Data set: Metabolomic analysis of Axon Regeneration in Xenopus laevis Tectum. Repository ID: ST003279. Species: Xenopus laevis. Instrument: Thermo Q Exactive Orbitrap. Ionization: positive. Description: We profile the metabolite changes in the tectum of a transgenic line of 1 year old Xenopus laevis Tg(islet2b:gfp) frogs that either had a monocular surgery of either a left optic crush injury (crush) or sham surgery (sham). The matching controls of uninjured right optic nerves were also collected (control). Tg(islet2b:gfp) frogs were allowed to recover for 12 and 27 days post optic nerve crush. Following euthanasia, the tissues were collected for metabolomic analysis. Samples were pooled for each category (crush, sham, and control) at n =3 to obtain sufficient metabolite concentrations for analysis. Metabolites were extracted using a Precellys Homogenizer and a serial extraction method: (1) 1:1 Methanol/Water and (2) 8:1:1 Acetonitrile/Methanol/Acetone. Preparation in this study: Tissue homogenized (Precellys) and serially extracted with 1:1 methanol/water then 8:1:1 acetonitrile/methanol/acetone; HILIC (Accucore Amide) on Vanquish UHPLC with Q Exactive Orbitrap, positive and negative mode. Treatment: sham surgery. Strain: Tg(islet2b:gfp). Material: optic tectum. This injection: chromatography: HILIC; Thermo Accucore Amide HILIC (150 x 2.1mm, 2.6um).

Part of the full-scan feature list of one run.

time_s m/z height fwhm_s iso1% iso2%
308 104.1070 6.6e8 6 0 -
308 105.1041 2.1e6 6 - -
310 104.1071 4.4e8 5 0 -
310 83.0607 7.2e7 7 - -
310 74.0969 1.3e7 3 6 -
310 284.3301 5.9e6 7 - -
310 144.9817 1.6e6 18 - -
310 106.0863 1.6e6 28 - -
311 105.0424 1.7e7 5 - -
311 95.0606 9.0e6 12 5 -
311 79.9901 8.7e6 4 - -
312 87.0920 2.5e6 39 6 -
313 97.0398 2.7e6 9 - -
313 88.0760 1.1e6 7 - -
314 104.1071 2.0e8 7 - -
314 83.0607 7.5e7 3 4 -
314 105.0424 2.4e7 4 - -
314 95.0606 8.1e6 10 6 -
316 104.1070 3.0e8 4 - -
316 105.0424 3.7e7 3 - -
316 74.0969 1.6e7 21 - -
317 83.0607 8.0e7 9 3 -
317 166.1069 1.6e6 9 8 -
318 81.0451 8.5e6 8 5 -
318 144.9817 2.2e6 20 - -
318 146.0184 1.3e6 9 - -
318 146.9799 1.1e6 35 - -
319 104.1071 3.3e8 4 - -
319 105.0424 4.6e7 3 4 -
319 79.9901 1.1e7 19 - -
319 132.0029 3.3e6 9 3 -
319 90.9769 1.1e6 12 - -
319 121.0161 1.1e6 19 - -
320 83.0607 7.2e7 4 3 -
321 105.0424 3.2e7 3 6 -
321 81.0451 9.5e6 6 5 -
322 74.0969 1.3e7 10 - -
323 105.0424 3.3e7 7 - -
324 105.0423 2.6e7 5 - -
324 81.0451 8.6e6 6 5 -
324 116.0705 1.1e6 7 - -
325 83.0607 6.8e7 6 - -
325 81.0451 9.6e6 4 - -
325 95.0606 7.1e6 10 - -
325 97.0398 2.4e6 13 - -
326 83.0607 5.8e7 4 - -
327 83.0607 4.1e7 4 - -
328 104.1070 2.2e8 7 - -
328 105.0424 3.5e7 5 - -
328 138.1216 8.1e6 9 - -
328 81.0451 6.9e6 6 - -
328 132.0029 2.5e6 4 - -
329 83.0607 5.5e7 8 - -
329 87.0920 2.0e6 5 - -
330 83.0607 4.5e7 5 - -
330 166.1069 2.2e6 13 6 1
330 82.0529 1.5e6 5 - -
332 122.0810 1.3e6 9 5 8
333 104.1071 3.9e8 3 0 -
333 105.1105 2.2e7 8 2 -
333 284.3304 4.2e6 4 19 3
334 105.0424 1.9e7 7 - -
334 74.0969 9.7e6 5 - -
336 104.1072 1.2e8 5 - -
338 104.1071 1.0e8 3 - -
339 104.1071 4.4e8 4 5 -
339 105.0425 2.8e7 7 4 -
339 74.0970 2.2e7 3 5 -
339 138.1218 1.4e7 4 1 -
339 116.0707 4.4e6 4 5 -
339 95.0607 4.3e6 4 6 -
339 284.3305 3.9e6 4 23 -
339 90.9771 3.1e6 4 - -
339 132.1017 2.4e6 4 5 -
339 132.0030 2.3e6 4 4 -
339 210.1331 1.9e6 4 8 -
339 100.1124 1.8e6 4 5 -
339 102.0553 1.7e6 6 5 2
339 122.0811 1.7e6 4 - -
339 158.9638 1.7e6 4 2 -
339 97.0400 1.6e6 4 6 -
339 106.0864 1.6e6 4 4 -
339 118.1227 1.5e6 4 6 -
339 232.1150 1.5e6 4 8 -
339 172.9795 1.5e6 4 4 -
339 226.9510 1.4e6 4 2 -
339 102.1280 1.3e6 4 - -
339 116.1071 1.2e6 4 8 -
339 182.0856 1.1e6 4 - -
340 104.1071 1.8e8 4 13 1
341 104.1072 1.2e8 3 2 1
342 74.0969 1.9e6 3 - -
348 104.1072 1.0e9 6 0 -
348 105.1105 5.7e7 7 2 -
348 138.1219 1.1e7 5 5 -
348 116.0707 5.6e6 6 6 -
348 74.0968 3.2e6 4 11 -
348 116.1071 2.5e6 6 - -
348 210.1333 2.3e6 6 8 -
348 132.1018 2.0e6 5 - -
348 158.9639 1.9e6 6 - -
348 123.0791 1.9e6 5 - -
348 166.1072 1.8e6 6 10 12
348 80.9484 1.5e6 5 - -
348 122.0812 1.5e6 4 - -
348 118.0864 1.3e6 5 - -
348 88.0762 1.2e6 4 - -
348 97.0764 1.0e6 4 - -
350 104.1072 7.7e8 3 0 -
350 105.0425 4.5e7 6 4 -
350 284.3306 3.0e7 5 19 2
350 132.0767 2.5e7 4 4 1
350 83.0608 1.3e7 4 5 -
350 154.0585 7.1e6 3 - -
350 79.9902 5.8e6 3 3 4
350 113.1075 5.5e6 5 6 -
350 118.1228 3.9e6 6 6 -
350 273.1667 3.3e6 5 14 -
350 232.1152 2.7e6 6 8 -
350 144.9820 2.7e6 5 - -
350 95.0608 2.7e6 5 6 -
350 256.2994 2.1e6 4 13 -
350 81.0453 2.1e6 6 5 -
350 111.0919 1.8e6 4 - -
350 202.1798 1.7e6 6 11 -
350 172.9795 1.7e6 6 - -
350 332.3305 1.7e6 4 17 -
350 298.3099 1.6e6 4 21 -
350 304.2993 1.6e6 4 19 -
350 313.1979 1.6e6 4 15 -
350 226.9511 1.6e6 4 - -
350 217.1043 1.6e6 4 - -
350 196.2057 1.4e6 4 12 -
350 255.1562 1.3e6 4 - -
350 215.1251 1.3e6 4 - -
350 204.1228 1.2e6 4 - -
350 130.1590 1.1e6 4 - -
350 146.9801 1.1e6 6 - -
350 170.0324 1.0e6 4 - -
350 240.9667 1.0e6 4 - -
350 121.9744 1.0e6 6 - -
356 104.1072 1.4e8 4 0 -
357 74.0969 1.7e7 5 4 -
357 132.0765 1.3e7 5 - -
357 284.3303 7.3e6 7 - -
357 198.0868 2.5e6 3 - -
357 138.1217 1.6e6 7 9 -
358 104.1071 1.4e8 5 0 -
358 105.1105 7.3e6 5 2 -
358 83.0608 7.2e6 5 4 -
358 79.9902 4.6e6 4 2 8
358 154.0583 3.4e6 6 6 -
360 105.0424 1.4e7 4 6 -
360 198.0868 7.4e6 4 10 1
360 113.1074 1.6e6 7 9 -
360 285.3336 1.5e6 7 11 -
362 104.1071 1.5e7 4 - -
363 104.1071 2.9e7 4 - -
365 105.0425 1.2e6 4 - -
368 104.1071 4.1e7 3 0 -
368 105.1104 2.0e6 4 2 -
368 198.0868 2.0e6 6 9 1
368 83.0608 1.1e6 5 5 -
369 105.0424 4.6e6 6 5 -
369 284.3302 3.8e6 6 20 -
369 132.0765 1.8e6 6 4 -
372 74.0969 2.1e6 5 - -
373 105.0424 2.7e6 3 - -
377 105.0424 1.5e6 8 - -
381 104.1071 1.6e7 3 5 -
381 74.0969 2.4e6 6 4 -
383 105.0424 2.2e6 8 - -
384 104.1072 1.0e7 4 0 -
384 74.0969 1.9e6 6 - -
387 104.1071 1.4e7 4 5 -
387 74.0969 2.0e6 7 5 -
387 105.0424 1.7e6 4 - -
388 104.1071 3.9e6 4 - -
395 104.1071 6.8e6 4 0 -
396 104.1071 2.6e6 4 0 1
401 104.1071 4.5e6 4 7 -
403 104.1071 5.5e6 3 5 -
403 105.0424 1.6e6 4 4 -
414 104.1071 4.1e6 3 5 -
415 104.1071 2.7e6 6 8 -
428 104.1071 2.6e6 6 5 -
431 104.1071 2.2e6 4 - -
432 104.1071 1.6e6 4 - -
440 104.1072 1.9e6 4 8 -
441 105.0424 1.1e6 4 4 -
442 104.1071 3.0e6 3 5 -
455 104.1071 2.3e6 4 5 -
462 104.1071 1.2e6 9 5 -
471 104.1071 3.8e6 4 5 -
504 104.1071 1.2e6 6 5 -
525 104.1070 2.5e6 6 0 -
526 104.1071 1.8e6 8 7 -
541 104.1071 1.6e6 7 5 -
604 104.1071 1.1e6 4 6 -
612 104.1071 1.2e6 7 5 -
